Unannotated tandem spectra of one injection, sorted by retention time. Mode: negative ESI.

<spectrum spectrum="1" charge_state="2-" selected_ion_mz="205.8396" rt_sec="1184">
<mz_values>125.872 157.863 160.842 161.849 162.983 205.840</mz_values>
<intensity_values>100 27 30 28 5 4</intensity_values>
</spectrum>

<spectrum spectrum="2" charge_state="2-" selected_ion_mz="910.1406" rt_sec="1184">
<mz_values>67.490 87.239 96.268 107.381 168.250 184.408 187.249 219.283 232.283 283.190 391.772 466.025 483.572</mz_values>
<intensity_values>21 24 20 22 25 25 21 100 24 24 22 29 23</intensity_values>
</spectrum>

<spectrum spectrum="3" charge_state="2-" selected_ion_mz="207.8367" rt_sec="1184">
<mz_values>118.992 125.872 127.869 157.863 159.860 161.885 162.839 163.846 163.986 207.840 219.269</mz_values>
<intensity_values>2 53 100 16 31 2 45 43 4 5 4</intensity_values>
</spectrum>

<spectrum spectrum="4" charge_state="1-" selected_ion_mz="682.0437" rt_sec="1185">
<mz_values>143.011 213.015 215.903 239.013 453.034 650.057 682.043</mz_values>
<intensity_values>20 36 38 6 100 9 56</intensity_values>
</spectrum>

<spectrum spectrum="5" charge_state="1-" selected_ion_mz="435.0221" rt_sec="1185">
<mz_values>57.978 152.996 174.955 327.006 347.011 369.817 415.018 435.023</mz_values>
<intensity_values>1 1 1 2 3 1 2 100</intensity_values>
</spectrum>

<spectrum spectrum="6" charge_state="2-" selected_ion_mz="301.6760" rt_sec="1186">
<mz_values>60.643 100.325 116.897 137.248 137.510 182.790 206.788 207.765 217.468 221.841 223.840 248.866 263.890 265.889</mz_values>
<intensity_values>27 14 14 13 16 13 13 15 87 27 17 20 100 46</intensity_values>
</spectrum>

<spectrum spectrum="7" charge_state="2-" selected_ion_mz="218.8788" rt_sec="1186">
<mz_values>61.987 127.869 129.866 160.841 172.883 174.990 175.037 184.876 190.992 198.982 199.000 201.834 201.880 202.887</mz_values>
<intensity_values>32 37 55 60 33 89 37 33 30 34 31 100 33 31</intensity_values>
</spectrum>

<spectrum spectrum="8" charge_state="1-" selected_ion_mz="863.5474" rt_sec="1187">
<mz_values>60.939 213.015 410.399 435.025 702.585</mz_values>
<intensity_values>100 73 36 48 75</intensity_values>
</spectrum>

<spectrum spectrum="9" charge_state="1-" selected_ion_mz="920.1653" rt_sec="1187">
<mz_values>216.050 514.175 541.171 712.402 833.351 920.166</mz_values>
<intensity_values>49 48 48 57 58 100</intensity_values>
</spectrum>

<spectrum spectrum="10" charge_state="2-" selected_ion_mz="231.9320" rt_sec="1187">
<mz_values>99.925 100.933 115.920 116.928 127.869 142.943 143.951 159.859 175.941 181.897 186.934 187.941 204.883 218.630</mz_values>
<intensity_values>62 32 45 37 100 22 34 24 62 52 34 43 30 33</intensity_values>
</spectrum>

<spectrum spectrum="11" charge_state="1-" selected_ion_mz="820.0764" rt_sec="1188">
<mz_values>60.945 61.923 172.130 301.708 309.338 409.727 710.855 711.104 820.072</mz_values>
<intensity_values>43 16 16 72 16 17 18 50 100</intensity_values>
</spectrum>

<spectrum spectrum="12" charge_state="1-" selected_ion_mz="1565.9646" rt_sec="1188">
<mz_values>110.821 147.005 528.123 702.292</mz_values>
<intensity_values>69 76 74 100</intensity_values>
</spectrum>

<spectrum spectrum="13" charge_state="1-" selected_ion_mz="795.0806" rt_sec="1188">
<mz_values>60.946 213.015 232.115 503.207 712.519 795.078</mz_values>
<intensity_values>71 27 28 25 100 92</intensity_values>
</spectrum>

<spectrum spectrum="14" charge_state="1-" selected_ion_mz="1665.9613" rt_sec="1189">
<mz_values>216.983 217.008 301.660 768.431 804.756 1150.846 1592.124 1604.094</mz_values>
<intensity_values>100 34 23 19 19 19 24 20</intensity_values>
</spectrum>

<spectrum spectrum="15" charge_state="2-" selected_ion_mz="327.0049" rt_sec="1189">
<mz_values>53.894 60.671 60.708 86.032 130.779 154.955 187.045 216.968 216.995 240.988 286.992 307.001 315.321 327.005</mz_values>
<intensity_values>2 4 2 2 2 2 3 7 10 3 10 24 2 100</intensity_values>
</spectrum>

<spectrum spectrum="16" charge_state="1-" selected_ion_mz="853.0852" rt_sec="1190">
<mz_values>59.921 68.088 74.876 105.897 181.006 213.014 218.116 218.142 319.843 337.134 397.919 768.573 826.521 853.088</mz_values>
<intensity_values>5 4 4 5 5 6 15 13 5 5 4 5 5 100</intensity_values>
</spectrum>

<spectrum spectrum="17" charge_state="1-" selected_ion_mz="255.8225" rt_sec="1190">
<mz_values>219.846</mz_values>
<intensity_values>100</intensity_values>
</spectrum>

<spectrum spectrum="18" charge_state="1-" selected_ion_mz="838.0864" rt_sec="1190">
<mz_values>58.665 60.622 134.902 169.785 199.290 218.016 838.079</mz_values>
<intensity_values>19 28 20 20 19 100 59</intensity_values>
</spectrum>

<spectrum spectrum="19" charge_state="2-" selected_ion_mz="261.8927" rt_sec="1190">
<mz_values>160.842 202.888 210.893 218.705 218.730 219.845 223.839 224.908 225.836 228.903 242.919 246.869 261.893 279.858</mz_values>
<intensity_values>30 8 10 7 10 100 61 8 10 16 23 47 57 14</intensity_values>
</spectrum>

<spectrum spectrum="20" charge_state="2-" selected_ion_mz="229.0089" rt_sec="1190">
<mz_values>80.916 99.925 100.925 125.872 157.863 181.897 182.955 186.873 188.998 202.887 204.884 209.003 218.714 229.010</mz_values>
<intensity_values>22 3 3 7 2 9 4 2 2 3 3 3 5 100</intensity_values>
</spectrum>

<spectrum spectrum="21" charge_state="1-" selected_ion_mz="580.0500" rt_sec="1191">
<mz_values>60.944 84.966 154.072 201.981 214.032 215.001 215.027 347.029 367.035 491.047 559.034 560.045 580.050</mz_values>
<intensity_values>1 1 1 1 1 3 8 1 9 2 2 2 100</intensity_values>
</spectrum>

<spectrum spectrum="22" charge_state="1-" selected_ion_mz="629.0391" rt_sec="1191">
<mz_values>54.080 60.939 64.940 214.921 214.948 214.975 215.008 215.042 215.066 521.020 629.040</mz_values>
<intensity_values>1 3 2 2 2 3 13 3 2 2 100</intensity_values>
</spectrum>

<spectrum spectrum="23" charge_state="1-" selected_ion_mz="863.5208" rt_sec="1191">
<mz_values>60.934 60.938 94.993 279.762 349.062 357.732 447.445 702.828 716.325 831.558</mz_values>
<intensity_values>90 85 39 38 42 45 44 100 43 50</intensity_values>
</spectrum>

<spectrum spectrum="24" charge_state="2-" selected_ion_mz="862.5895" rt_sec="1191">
<mz_values>60.937 60.940 73.348 82.444 86.406 153.607 202.000 213.014 301.655 302.161 367.016 420.474 702.734</mz_values>
<intensity_values>63 71 41 38 46 46 39 85 100 39 43 46 85</intensity_values>
</spectrum>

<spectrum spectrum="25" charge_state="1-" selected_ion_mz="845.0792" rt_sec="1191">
<mz_values>60.935 161.090 237.215 311.088 499.279 702.719 702.844 845.073</mz_values>
<intensity_values>100 33 33 36 34 77 58 39</intensity_values>
</spectrum>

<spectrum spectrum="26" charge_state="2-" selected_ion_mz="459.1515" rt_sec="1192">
<mz_values>52.903 60.587 64.444 73.414 82.607 85.530 218.964 218.990 245.091 274.599 396.733 459.153 471.968</mz_values>
<intensity_values>4 5 4 4 4 4 8 10 100 4 4 28 4</intensity_values>
</spectrum>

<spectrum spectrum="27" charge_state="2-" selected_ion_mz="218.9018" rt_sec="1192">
<mz_values>61.987 128.870 129.867 158.892 160.842 172.883 174.990 175.037 184.876 198.982 201.834 202.887 215.210 215.236</mz_values>
<intensity_values>51 40 81 38 61 36 100 49 38 36 80 45 95 93</intensity_values>
</spectrum>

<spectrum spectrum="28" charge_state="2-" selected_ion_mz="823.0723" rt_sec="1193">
<mz_values>60.924 70.072 78.868 116.815 134.065 140.453 142.943 215.066 296.357 390.547 464.900 823.060</mz_values>
<intensity_values>15 7 6 7 6 6 6 100 7 7 8 13</intensity_values>
</spectrum>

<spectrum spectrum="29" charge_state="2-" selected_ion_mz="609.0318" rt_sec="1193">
<mz_values>58.447 60.920 71.592 80.904 107.950 120.604 138.705 215.039 215.066 249.335 283.036 473.141 609.034 631.201</mz_values>
<intensity_values>4 10 5 4 5 5 5 25 50 5 5 5 100 7</intensity_values>
</spectrum>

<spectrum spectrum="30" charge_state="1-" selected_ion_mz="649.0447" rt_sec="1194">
<mz_values>60.933 60.937 194.219 213.015 319.395 347.010 387.025 388.776 435.023 436.024 580.043 587.917 629.043 649.046</mz_values>
<intensity_values>2 3 2 3 1 2 3 2 21 2 2 1 4 100</intensity_values>
</spectrum>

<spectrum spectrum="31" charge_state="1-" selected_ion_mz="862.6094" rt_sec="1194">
<mz_values>165.909 213.013 373.185</mz_values>
<intensity_values>94 100 74</intensity_values>
</spectrum>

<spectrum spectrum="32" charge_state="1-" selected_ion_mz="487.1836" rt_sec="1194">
<mz_values>73.040 154.910 173.058 208.858 215.943 259.107 364.775 487.183</mz_values>
<intensity_values>58 7 11 8 74 100 7 50</intensity_values>
</spectrum>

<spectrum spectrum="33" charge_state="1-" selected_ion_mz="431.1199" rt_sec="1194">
<mz_values>57.009 60.938 80.946 152.996 173.058 199.037 215.901 215.929 215.960 231.011 231.075 390.995 411.004 431.122</mz_values>
<intensity_values>7 10 6 18 46 66 9 46 13 8 100 11 30 21</intensity_values>
</spectrum>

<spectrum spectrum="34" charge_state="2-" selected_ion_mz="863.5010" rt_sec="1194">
<mz_values>60.934 74.155 193.144 213.014 246.004 377.059 433.200 702.333</mz_values>
<intensity_values>100 29 39 57 34 36 35 92</intensity_values>
</spectrum>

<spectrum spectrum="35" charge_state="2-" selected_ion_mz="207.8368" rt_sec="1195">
<mz_values>118.992 125.872 127.869 157.862 159.860 162.839 162.982 163.846 163.986 176.858 207.838 219.307</mz_values>
<intensity_values>2 53 100 16 29 46 3 44 5 2 5 4</intensity_values>
</spectrum>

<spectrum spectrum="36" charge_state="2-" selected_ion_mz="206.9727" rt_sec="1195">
<mz_values>75.002 118.992 125.872 126.873 127.869 157.863 159.859 162.839 162.982 163.846 164.895 174.860 206.972</mz_values>
<intensity_values>5 48 20 3 37 6 9 16 100 14 3 6 26</intensity_values>
</spectrum>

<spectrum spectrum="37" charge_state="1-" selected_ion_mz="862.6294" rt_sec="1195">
<mz_values>60.938 179.782 470.540 701.925</mz_values>
<intensity_values>100 32 40 72</intensity_values>
</spectrum>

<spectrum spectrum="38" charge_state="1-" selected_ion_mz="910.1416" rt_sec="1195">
<mz_values>67.812 173.596 218.969 251.895 301.704</mz_values>
<intensity_values>32 31 100 29 33</intensity_values>
</spectrum>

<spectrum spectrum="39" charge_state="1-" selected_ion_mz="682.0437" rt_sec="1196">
<mz_values>53.067 56.083 104.141 143.011 205.203 213.014 215.917 294.823 343.164 453.034 650.055 682.043</mz_values>
<intensity_values>4 3 4 21 4 38 39 4 4 100 8 47</intensity_values>
</spectrum>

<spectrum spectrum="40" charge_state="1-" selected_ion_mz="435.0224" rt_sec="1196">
<mz_values>140.125 152.995 301.705 306.999 327.006 332.674 347.011 367.018 415.014 435.023</mz_values>
<intensity_values>1 2 1 1 2 1 2 1 2 100</intensity_values>
</spectrum>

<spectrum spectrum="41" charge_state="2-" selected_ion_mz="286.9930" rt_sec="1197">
<mz_values>54.122 56.644 59.024 60.588 154.990 216.989 218.974 236.996 246.999 266.446 266.985 285.471 286.992 305.002</mz_values>
<intensity_values>2 3 3 3 2 3 12 4 3 3 13 2 100 2</intensity_values>
</spectrum>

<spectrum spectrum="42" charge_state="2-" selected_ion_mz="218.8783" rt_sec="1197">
<mz_values>60.644 61.987 127.869 128.870 129.867 160.841 172.883 174.990 175.036 184.876 198.982 201.835 201.879 202.887</mz_values>
<intensity_values>28 48 37 28 75 66 29 100 35 37 37 100 35 50</intensity_values>
</spectrum>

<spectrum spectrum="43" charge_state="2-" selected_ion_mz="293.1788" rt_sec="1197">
<mz_values>50.702 60.641 65.472 78.343 96.959 98.624 162.839 217.452 217.479 252.989 272.996 275.093 281.240 293.180</mz_values>
<intensity_values>3 2 2 2 53 2 3 9 6 3 3 2 2 100</intensity_values>
</spectrum>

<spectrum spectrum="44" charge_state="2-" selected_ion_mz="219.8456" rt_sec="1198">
<mz_values>129.867 159.893 160.842 166.866 184.876 201.835 201.881 202.887 219.846</mz_values>
<intensity_values>2 1 2 1 1 2 1 2 100</intensity_values>
</spectrum>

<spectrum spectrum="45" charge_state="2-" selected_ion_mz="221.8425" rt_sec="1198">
<mz_values>162.838 176.836 184.876 186.873 201.880 202.887 203.832 203.876 204.884 219.845 221.842</mz_values>
<intensity_values>3 2 1 1 1 1 2 1 1 1 100</intensity_values>
</spectrum>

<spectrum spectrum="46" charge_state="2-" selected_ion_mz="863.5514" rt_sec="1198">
<mz_values>60.937 60.940 123.840 213.014 227.496 265.198 289.573 301.657 702.669 899.097</mz_values>
<intensity_values>70 35 32 79 34 33 34 100 38 35</intensity_values>
</spectrum>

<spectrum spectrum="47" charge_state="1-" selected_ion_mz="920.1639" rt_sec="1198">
<mz_values>65.892 217.246 217.271 320.785 463.750 599.386 894.662 920.158</mz_values>
<intensity_values>15 34 100 17 19 19 18 28</intensity_values>
</spectrum>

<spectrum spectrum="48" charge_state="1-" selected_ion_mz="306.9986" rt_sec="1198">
<mz_values>96.960 179.217 184.938 199.173 214.926 217.255 220.937 247.001 266.987 286.992 307.000</mz_values>
<intensity_values>3 3 3 3 6 21 3 4 4 24 100</intensity_values>
</spectrum>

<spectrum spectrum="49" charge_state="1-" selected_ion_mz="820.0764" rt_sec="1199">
<mz_values>60.936 60.939 124.024 424.862 702.156 820.076</mz_values>
<intensity_values>24 19 12 13 23 100</intensity_values>
</spectrum>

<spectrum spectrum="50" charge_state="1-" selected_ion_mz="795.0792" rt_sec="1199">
<mz_values>60.944 213.013 218.145 710.867 765.924 771.856 795.078</mz_values>
<intensity_values>75 27 24 46 24 26 100</intensity_values>
</spectrum>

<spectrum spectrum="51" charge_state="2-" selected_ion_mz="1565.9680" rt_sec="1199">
<mz_values>198.378 219.047 221.166 822.803</mz_values>
<intensity_values>32 100 34 36</intensity_values>
</spectrum>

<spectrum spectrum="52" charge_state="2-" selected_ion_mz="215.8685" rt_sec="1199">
<mz_values>125.872 126.880 157.863 170.870</mz_values>
<intensity_values>100 8 31 4</intensity_values>
</spectrum>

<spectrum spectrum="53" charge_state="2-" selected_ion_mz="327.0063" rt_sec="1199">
<mz_values>60.669 64.726 71.174 72.864 76.234 107.187 140.285 174.953 193.954 216.969 216.995 286.993 307.001 327.005</mz_values>
<intensity_values>4 2 2 2 2 2 2 2 2 7 8 7 25 100</intensity_values>
</spectrum>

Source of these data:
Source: Danio rerio
Acquired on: Thermo Q Exactive HF-X Orbitrap
Sample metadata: material: muscle; time: 4 weeks; genotype: tango2 mutant; method: reversed phase C18, positive/negative switching, lipidomics; chromatography: Reversed phase; ACQUITY UPLC BEH C18 (100 x 2.1mm,1.7um)
Dataset: Lipidomics of Tango2 Deficient and Wildtype Zebrafish Muscle Tissue
Repository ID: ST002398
